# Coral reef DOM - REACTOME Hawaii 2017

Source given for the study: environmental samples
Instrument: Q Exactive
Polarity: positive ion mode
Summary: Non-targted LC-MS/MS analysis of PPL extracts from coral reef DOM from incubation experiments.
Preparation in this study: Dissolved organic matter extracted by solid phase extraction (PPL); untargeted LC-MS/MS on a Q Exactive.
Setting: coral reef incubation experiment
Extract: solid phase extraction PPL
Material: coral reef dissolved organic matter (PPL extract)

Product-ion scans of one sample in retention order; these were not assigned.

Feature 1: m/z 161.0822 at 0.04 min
│ m/z │ Relative │
│ 79.029 │ 11 │
│ 81.045 │ 3 │
│ 92.050 │ 9 │
│ 93.045 │ 61 │
│ 94.040 │ 3 │
│ 94.052 │ 5 │
│ 95.060 │ 18 │
│ 96.044 │ 25 │
│ 105.045 │ 4 │
│ 107.061 │ 6 │
│ 108.056 │ 6 │
│ 111.055 │ 10 │
│ 119.061 │ 21 │
│ 120.056 │ 100 │
│ 121.063 │ 28 │
│ 134.071 │ 19 │
│ 136.051 │ 4 │
│ 161.082 │ 100 │

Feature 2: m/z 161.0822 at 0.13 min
│ m/z │ Relative │
│ 79.029 │ 10 │
│ 80.050 │ 4 │
│ 92.049 │ 10 │
│ 93.045 │ 55 │
│ 94.040 │ 3 │
│ 94.052 │ 3 │
│ 95.060 │ 19 │
│ 96.044 │ 25 │
│ 105.045 │ 4 │
│ 107.060 │ 6 │
│ 108.056 │ 7 │
│ 111.055 │ 10 │
│ 119.060 │ 22 │
│ 120.056 │ 88 │
│ 121.064 │ 26 │
│ 134.071 │ 15 │
│ 136.050 │ 6 │
│ 161.082 │ 100 │

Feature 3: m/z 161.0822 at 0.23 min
│ m/z │ Relative │
│ 79.029 │ 11 │
│ 92.050 │ 10 │
│ 93.045 │ 60 │
│ 94.040 │ 3 │
│ 94.053 │ 4 │
│ 95.060 │ 17 │
│ 96.044 │ 21 │
│ 105.045 │ 3 │
│ 107.060 │ 6 │
│ 108.056 │ 7 │
│ 110.060 │ 3 │
│ 111.055 │ 10 │
│ 119.060 │ 20 │
│ 120.056 │ 94 │
│ 121.063 │ 27 │
│ 134.071 │ 20 │
│ 136.051 │ 6 │
│ 161.082 │ 100 │

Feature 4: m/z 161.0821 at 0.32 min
│ m/z │ Relative │
│ 79.029 │ 10 │
│ 92.049 │ 12 │
│ 93.045 │ 58 │
│ 94.040 │ 4 │
│ 94.053 │ 4 │
│ 95.060 │ 16 │
│ 96.044 │ 23 │
│ 105.045 │ 4 │
│ 107.060 │ 6 │
│ 108.056 │ 5 │
│ 110.060 │ 3 │
│ 111.055 │ 10 │
│ 119.060 │ 19 │
│ 120.056 │ 86 │
│ 121.063 │ 24 │
│ 134.071 │ 18 │
│ 136.050 │ 4 │
│ 161.082 │ 100 │

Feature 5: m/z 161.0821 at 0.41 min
│ m/z │ Relative │
│ 79.029 │ 10 │
│ 80.050 │ 3 │
│ 92.049 │ 10 │
│ 93.045 │ 59 │
│ 94.040 │ 3 │
│ 95.060 │ 18 │
│ 96.044 │ 26 │
│ 105.045 │ 4 │
│ 107.060 │ 6 │
│ 108.056 │ 7 │
│ 110.060 │ 4 │
│ 111.055 │ 10 │
│ 119.060 │ 22 │
│ 120.056 │ 95 │
│ 121.063 │ 27 │
│ 134.071 │ 18 │
│ 136.050 │ 4 │
│ 161.082 │ 100 │

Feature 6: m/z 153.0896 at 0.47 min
│ m/z │ Relative │
│ 82.053 │ 2 │
│ 83.060 │ 2 │
│ 94.053 │ 6 │
│ 110.071 │ 100 │
│ 111.079 │ 9 │
│ 124.087 │ 1 │
│ 126.042 │ 11 │
│ 153.090 │ 3 │

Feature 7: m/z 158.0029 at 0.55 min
│ m/z │ Relative │
│ 78.997 │ 10 │
│ 84.960 │ 3 │
│ 97.008 │ 44 │
│ 106.992 │ 51 │
│ 125.002 │ 100 │
│ 130.008 │ 1 │
│ 148.018 │ 2 │
│ 158.003 │ 2 │

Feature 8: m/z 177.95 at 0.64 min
│ m/z │ Relative │
│ 84.044 │ 2 │
│ 85.029 │ 1 │
│ 86.060 │ 1 │
│ 98.060 │ 3 │
│ 99.044 │ 1 │
│ 100.076 │ 1 │
│ 102.055 │ 2 │
│ 118.086 │ 4 │
│ 118.880 │ 2 │
│ 136.921 │ 5 │
│ 142.086 │ 1 │
│ 154.932 │ 19 │
│ 160.097 │ 8 │
│ 172.943 │ 100 │

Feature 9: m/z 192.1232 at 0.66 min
│ m/z │ Relative │
│ 86.060 │ 11 │
│ 88.076 │ 21 │
│ 97.028 │ 10 │
│ 98.060 │ 47 │
│ 99.044 │ 16 │
│ 100.076 │ 10 │
│ 102.055 │ 13 │
│ 112.076 │ 12 │
│ 113.060 │ 11 │
│ 116.071 │ 16 │
│ 118.086 │ 42 │
│ 132.102 │ 12 │
│ 142.086 │ 21 │
│ 160.097 │ 41 │
│ 174.113 │ 57 │
│ 174.149 │ 23 │
│ 186.958 │ 22 │
│ 192.123 │ 100 │

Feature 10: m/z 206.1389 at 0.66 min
│ m/z │ Relative │
│ 83.049 │ 7 │
│ 85.028 │ 5 │
│ 88.076 │ 9 │
│ 98.060 │ 6 │
│ 99.044 │ 5 │
│ 100.076 │ 4 │
│ 112.076 │ 4 │
│ 113.060 │ 5 │
│ 116.071 │ 5 │
│ 128.071 │ 9 │
│ 132.102 │ 6 │
│ 146.081 │ 5 │
│ 156.102 │ 5 │
│ 170.081 │ 6 │
│ 174.113 │ 10 │
│ 188.092 │ 7 │
│ 188.128 │ 12 │
│ 206.139 │ 100 │

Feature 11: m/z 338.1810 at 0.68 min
│ m/z │ Relative │
│ 85.028 │ 19 │
│ 86.097 │ 13 │
│ 87.044 │ 14 │
│ 88.076 │ 39 │
│ 98.060 │ 24 │
│ 101.060 │ 11 │
│ 112.076 │ 18 │
│ 114.091 │ 12 │
│ 118.086 │ 28 │
│ 130.086 │ 12 │
│ 132.102 │ 12 │
│ 142.086 │ 18 │
│ 144.102 │ 26 │
│ 160.097 │ 100 │
│ 174.113 │ 66 │
│ 192.123 │ 14 │
│ 288.144 │ 12 │
│ 320.171 │ 48 │

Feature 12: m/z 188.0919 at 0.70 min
│ m/z │ Relative │
│ 82.065 │ 3 │
│ 83.049 │ 7 │
│ 84.044 │ 18 │
│ 84.960 │ 3 │
│ 85.028 │ 5 │
│ 86.060 │ 2 │
│ 98.060 │ 2 │
│ 100.075 │ 2 │
│ 110.060 │ 5 │
│ 111.044 │ 14 │
│ 126.055 │ 11 │
│ 128.071 │ 19 │
│ 129.055 │ 2 │
│ 141.970 │ 2 │
│ 146.081 │ 3 │
│ 152.071 │ 2 │
│ 170.081 │ 9 │
│ 188.092 │ 100 │

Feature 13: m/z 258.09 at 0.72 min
│ m/z │ Relative │
│ 84.960 │ 35 │
│ 86.096 │ 5 │
│ 101.059 │ 5 │
│ 102.970 │ 5 │
│ 104.107 │ 49 │
│ 142.939 │ 40 │
│ 166.866 │ 5 │
│ 180.960 │ 14 │
│ 198.109 │ 4 │
│ 209.926 │ 5 │
│ 216.863 │ 16 │
│ 216.948 │ 4 │
│ 226.069 │ 6 │
│ 234.873 │ 100 │
│ 240.085 │ 5 │
│ 240.121 │ 5 │
│ 252.884 │ 26 │
│ 258.091 │ 17 │

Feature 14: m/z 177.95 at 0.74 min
│ m/z │ Relative │
│ 84.960 │ 1 │
│ 98.060 │ 1 │
│ 118.086 │ 1 │
│ 118.880 │ 1 │
│ 119.049 │ 2 │
│ 136.922 │ 6 │
│ 154.932 │ 19 │
│ 160.097 │ 2 │
│ 172.943 │ 100 │

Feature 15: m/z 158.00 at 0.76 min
│ m/z │ Relative │
│ 78.997 │ 9 │
│ 84.960 │ 40 │
│ 97.008 │ 40 │
│ 102.970 │ 8 │
│ 106.992 │ 51 │
│ 114.953 │ 2 │
│ 120.981 │ 3 │
│ 123.959 │ 14 │
│ 125.003 │ 100 │
│ 130.008 │ 1 │
│ 132.964 │ 39 │
│ 141.970 │ 47 │
│ 143.966 │ 1 │
│ 143.997 │ 1 │
│ 148.019 │ 2 │
│ 150.975 │ 5 │
│ 158.003 │ 2 │

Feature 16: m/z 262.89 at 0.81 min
│ m/z │ Relative │
│ 98.975 │ 3 │
│ 116.986 │ 2 │
│ 131.001 │ 2 │
│ 140.986 │ 2 │
│ 142.939 │ 44 │
│ 144.981 │ 2 │
│ 158.996 │ 4 │
│ 162.991 │ 2 │
│ 164.921 │ 100 │
│ 173.012 │ 5 │
│ 177.008 │ 3 │
│ 185.012 │ 4 │
│ 191.023 │ 2 │
│ 194.925 │ 2 │
│ 203.023 │ 2 │
│ 235.048 │ 2 │
│ 245.092 │ 2 │

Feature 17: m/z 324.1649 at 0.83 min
│ m/z │ Relative │
│ 84.045 │ 8 │
│ 87.044 │ 10 │
│ 88.076 │ 14 │
│ 98.060 │ 10 │
│ 112.051 │ 14 │
│ 118.086 │ 9 │
│ 121.028 │ 18 │
│ 126.055 │ 10 │
│ 130.086 │ 19 │
│ 131.070 │ 7 │
│ 144.102 │ 22 │
│ 146.081 │ 8 │
│ 160.097 │ 25 │
│ 181.050 │ 15 │
│ 288.107 │ 11 │
│ 288.143 │ 9 │
│ 306.153 │ 52 │
│ 324.165 │ 100 │

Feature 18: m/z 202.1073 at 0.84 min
│ m/z │ Relative │
│ 75.044 │ 15 │
│ 83.049 │ 13 │
│ 84.045 │ 16 │
│ 86.060 │ 30 │
│ 97.008 │ 9 │
│ 98.060 │ 16 │
│ 99.044 │ 16 │
│ 102.091 │ 8 │
│ 110.060 │ 16 │
│ 111.044 │ 15 │
│ 124.076 │ 12 │
│ 125.060 │ 15 │
│ 128.071 │ 100 │
│ 130.008 │ 8 │
│ 142.086 │ 34 │
│ 148.019 │ 13 │
│ 184.097 │ 9 │
│ 202.107 │ 91 │

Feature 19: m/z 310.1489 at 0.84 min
│ m/z │ Relative │
│ 83.049 │ 8 │
│ 84.044 │ 11 │
│ 85.028 │ 17 │
│ 87.044 │ 18 │
│ 88.076 │ 8 │
│ 95.049 │ 9 │
│ 98.060 │ 11 │
│ 111.044 │ 9 │
│ 113.060 │ 11 │
│ 116.071 │ 16 │
│ 130.086 │ 35 │
│ 131.070 │ 10 │
│ 146.081 │ 16 │
│ 260.113 │ 15 │
│ 274.128 │ 29 │
│ 278.122 │ 9 │
│ 292.138 │ 100 │
│ 310.149 │ 87 │

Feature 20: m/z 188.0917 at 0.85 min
│ m/z │ Relative │
│ 82.065 │ 12 │
│ 83.049 │ 39 │
│ 84.044 │ 62 │
│ 85.029 │ 26 │
│ 86.060 │ 10 │
│ 96.044 │ 8 │
│ 98.060 │ 8 │
│ 100.076 │ 8 │
│ 110.060 │ 21 │
│ 111.044 │ 83 │
│ 114.055 │ 7 │
│ 126.055 │ 42 │
│ 128.071 │ 100 │
│ 129.055 │ 15 │
│ 146.081 │ 11 │
│ 152.071 │ 9 │
│ 170.081 │ 38 │
│ 188.092 │ 59 │

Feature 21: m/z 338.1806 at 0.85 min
│ m/z │ Relative │
│ 85.029 │ 11 │
│ 87.044 │ 12 │
│ 88.076 │ 31 │
│ 98.060 │ 32 │
│ 100.076 │ 10 │
│ 111.044 │ 9 │
│ 112.076 │ 18 │
│ 116.071 │ 10 │
│ 118.086 │ 54 │
│ 121.029 │ 12 │
│ 128.071 │ 13 │
│ 132.102 │ 14 │
│ 142.086 │ 17 │
│ 160.097 │ 46 │
│ 174.113 │ 55 │
│ 192.123 │ 13 │
│ 320.169 │ 26 │
│ 338.185 │ 100 │

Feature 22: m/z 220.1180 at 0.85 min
│ m/z │ Relative │
│ 83.049 │ 32 │
│ 84.045 │ 17 │
│ 86.060 │ 23 │
│ 98.060 │ 16 │
│ 99.044 │ 47 │
│ 110.060 │ 33 │
│ 111.044 │ 39 │
│ 124.076 │ 24 │
│ 125.060 │ 36 │
│ 126.055 │ 16 │
│ 128.071 │ 82 │
│ 142.086 │ 66 │
│ 143.070 │ 18 │
│ 160.097 │ 17 │
│ 170.081 │ 27 │
│ 184.097 │ 32 │
│ 185.044 │ 18 │
│ 202.107 │ 100 │

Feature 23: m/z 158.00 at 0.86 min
│ m/z │ Relative │
│ 78.997 │ 10 │
│ 97.008 │ 42 │
│ 98.060 │ 1 │
│ 106.992 │ 49 │
│ 125.002 │ 100 │
│ 148.019 │ 1 │
│ 158.003 │ 2 │

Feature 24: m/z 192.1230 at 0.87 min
│ m/z │ Relative │
│ 84.044 │ 20 │
│ 85.029 │ 8 │
│ 85.065 │ 8 │
│ 86.060 │ 9 │
│ 88.076 │ 20 │
│ 97.065 │ 12 │
│ 98.060 │ 21 │
│ 100.076 │ 10 │
│ 112.076 │ 15 │
│ 113.060 │ 41 │
│ 118.086 │ 100 │
│ 119.049 │ 9 │
│ 128.071 │ 15 │
│ 132.065 │ 9 │
│ 142.087 │ 12 │
│ 160.097 │ 36 │
│ 174.113 │ 37 │
│ 192.123 │ 59 │

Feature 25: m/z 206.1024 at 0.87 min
│ m/z │ Relative │
│ 84.044 │ 44 │
│ 85.029 │ 30 │
│ 86.060 │ 32 │
│ 88.076 │ 30 │
│ 96.044 │ 55 │
│ 97.028 │ 80 │
│ 98.060 │ 26 │
│ 111.044 │ 59 │
│ 113.060 │ 100 │
│ 114.055 │ 58 │
│ 126.055 │ 67 │
│ 128.071 │ 74 │
│ 145.049 │ 42 │
│ 156.066 │ 41 │
│ 170.081 │ 44 │
│ 174.076 │ 32 │
│ 174.113 │ 45 │
│ 188.092 │ 37 │

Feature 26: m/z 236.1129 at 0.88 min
│ m/z │ Relative │
│ 84.045 │ 38 │
│ 97.028 │ 6 │
│ 98.060 │ 12 │
│ 99.044 │ 11 │
│ 116.071 │ 6 │
│ 126.055 │ 100 │
│ 138.055 │ 20 │
│ 140.070 │ 7 │
│ 141.055 │ 8 │
│ 144.066 │ 9 │
│ 158.081 │ 16 │
│ 168.066 │ 7 │
│ 176.091 │ 11 │
│ 182.081 │ 5 │
│ 186.076 │ 7 │
│ 200.091 │ 12 │
│ 204.087 │ 18 │
│ 218.102 │ 25 │

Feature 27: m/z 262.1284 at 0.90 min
│ m/z │ Relative │
│ 83.049 │ 64 │
│ 85.029 │ 29 │
│ 98.060 │ 70 │
│ 110.060 │ 60 │
│ 111.044 │ 71 │
│ 125.023 │ 29 │
│ 125.059 │ 30 │
│ 126.055 │ 83 │
│ 144.066 │ 30 │
│ 152.071 │ 61 │
│ 155.034 │ 28 │
│ 170.082 │ 67 │
│ 184.097 │ 73 │
│ 202.107 │ 63 │
│ 202.123 │ 42 │
│ 230.102 │ 72 │
│ 244.096 │ 55 │
│ 244.118 │ 100 │

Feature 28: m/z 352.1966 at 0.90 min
│ m/z │ Relative │
│ 83.049 │ 20 │
│ 84.044 │ 7 │
│ 85.029 │ 20 │
│ 86.097 │ 17 │
│ 88.076 │ 16 │
│ 97.029 │ 7 │
│ 98.060 │ 11 │
│ 111.044 │ 24 │
│ 126.055 │ 11 │
│ 128.071 │ 20 │
│ 146.081 │ 12 │
│ 170.081 │ 23 │
│ 174.113 │ 34 │
│ 188.091 │ 34 │
│ 302.124 │ 10 │
│ 334.146 │ 16 │
│ 334.186 │ 15 │
│ 352.200 │ 100 │

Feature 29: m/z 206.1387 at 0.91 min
│ m/z │ Relative │
│ 84.044 │ 53 │
│ 85.028 │ 29 │
│ 85.065 │ 29 │
│ 86.060 │ 27 │
│ 88.076 │ 33 │
│ 96.044 │ 23 │
│ 97.028 │ 44 │
│ 98.060 │ 98 │
│ 112.076 │ 23 │
│ 113.060 │ 100 │
│ 114.055 │ 37 │
│ 116.070 │ 39 │
│ 126.055 │ 84 │
│ 142.086 │ 47 │
│ 145.050 │ 26 │
│ 174.077 │ 25 │
│ 174.113 │ 62 │
│ 206.138 │ 96 │

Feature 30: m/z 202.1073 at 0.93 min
│ m/z │ Relative │
│ 75.044 │ 6 │
│ 82.065 │ 9 │
│ 83.049 │ 8 │
│ 84.045 │ 10 │
│ 86.060 │ 24 │
│ 97.008 │ 7 │
│ 98.060 │ 13 │
│ 110.060 │ 15 │
│ 111.044 │ 12 │
│ 125.060 │ 8 │
│ 128.071 │ 100 │
│ 140.071 │ 6 │
│ 142.086 │ 21 │
│ 148.019 │ 6 │
│ 152.071 │ 7 │
│ 160.097 │ 6 │
│ 170.081 │ 6 │
│ 202.107 │ 76 │
